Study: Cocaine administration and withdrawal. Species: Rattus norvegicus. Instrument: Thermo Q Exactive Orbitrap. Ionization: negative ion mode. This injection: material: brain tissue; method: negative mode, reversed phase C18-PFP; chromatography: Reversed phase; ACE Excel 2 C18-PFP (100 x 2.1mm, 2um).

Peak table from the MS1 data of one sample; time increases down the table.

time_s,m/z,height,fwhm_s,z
347,325.3,2.6e4,6,-
347,627.5,2.0e4,2,-
347,915.7,1.9e4,5,-
347,885.4,1.7e4,4,-
347,898.6,1.4e4,5,-
347,273.3,1.3e4,2,-
347,554.7,1.3e4,2,-
347,677.6,9.6e3,3,-
347,746.8,9.1e3,4,-
347,924.3,8.7e3,3,-
347,549.7,8.5e3,8,-
347,943.6,8.1e3,4,-
347,250.4,8.0e3,5,-
347,638.9,7.8e3,6,-
347,537.4,7.7e3,4,-
347,183.2,7.7e3,14,-
347,830.4,7.6e3,2,-
347,703.7,7.3e3,4,-
347,539.3,6.5e3,6,-
347,403.2,5.3e4,2,-
347,351.2,4.7e4,3,-
347,564.3,4.2e4,3,1
347,433.4,3.2e4,2,1
347,601.9,2.7e4,2,1
347,404.3,2.5e4,3,-
347,352.2,2.3e4,3,-
347,271.3,1.5e4,2,-
347,555.8,1.4e4,3,-
347,304.4,1.4e4,3,-
347,773.9,1.3e4,3,-
347,997.2,1.3e4,3,1
347,757.3,1.3e4,3,-
347,892.7,1.2e4,7,-
347,881.4,1.1e4,2,-
347,852.8,1.1e4,2,-
347,680.3,1.1e4,4,-
347,435.3,1.0e4,4,-
347,416.3,1.0e4,3,-
347,720.6,9.9e3,6,-
347,931.6,9.8e3,2,-
